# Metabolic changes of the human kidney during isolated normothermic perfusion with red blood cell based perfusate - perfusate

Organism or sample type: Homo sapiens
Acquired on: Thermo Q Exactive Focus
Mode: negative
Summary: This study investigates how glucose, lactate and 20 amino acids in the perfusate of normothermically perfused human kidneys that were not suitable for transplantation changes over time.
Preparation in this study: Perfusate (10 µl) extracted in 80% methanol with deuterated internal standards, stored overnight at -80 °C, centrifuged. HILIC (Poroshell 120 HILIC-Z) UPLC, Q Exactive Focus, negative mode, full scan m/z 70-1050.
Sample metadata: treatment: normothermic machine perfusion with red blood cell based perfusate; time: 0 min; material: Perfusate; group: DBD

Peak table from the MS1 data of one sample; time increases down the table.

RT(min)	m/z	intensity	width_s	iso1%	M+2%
2.43	143.153	4.8e4	5	-	-
2.48	143.062	4.1e4	4	-	-
2.51	143.154	4.0e4	6	-	-
2.54	143.063	3.4e4	3	-	-
2.54	143.154	3.0e4	3	-	-
2.59	323.057	1.3e5	118	-	-
2.60	96.922	1.4e5	101	-	-
2.62	278.153	1.1e5	18	-	-
2.63	280.150	4.6e4	11	-	-
2.69	134.853	2.9e4	7	-	-
2.74	134.936	3.1e4	4	-	-
2.81	326.048	4.0e4	101	-	-
2.81	151.061	1.3e5	30	-	-
2.87	134.852	3.1e4	12	-	-
2.88	216.961	6.6e4	20	-	-
2.95	230.990	7.5e4	16	-	-
2.95	134.047	3.3e4	22	-	-
2.95	239.021	2.9e4	17	-	-
2.95	141.011	2.9e4	6	-	-
2.96	243.062	3.9e4	23	-	-
2.96	236.096	3.4e4	67	-	-
2.96	280.937	6.5e4	69	-	-
2.96	232.987	3.0e4	15	-	-
2.99	281.036	1.0e5	21	-	-
3.02	280.042	3.2e4	19	-	-
3.04	122.033	3.7e4	27	-	-
3.13	210.931	2.1e5	57	-	-
3.16	134.852	3.8e4	6	-	-
3.16	311.912	3.6e4	40	-	-
3.17	176.952	4.4e4	40	-	-
3.18	837.335	2.9e4	36	-	-
3.19	169.007	8.6e4	78	-	-
3.20	173.005	6.1e4	27	-	-
3.21	836.669	3.6e4	13	-	-
3.24	171.008	1.6e5	29	-	-
3.24	694.665	4.1e4	7	-	-
3.24	324.944	3.6e4	51	-	-
3.24	838.666	3.2e4	36	-	-
3.25	517.989	3.9e4	14	-	-
3.26	836.004	4.4e4	13	69	-
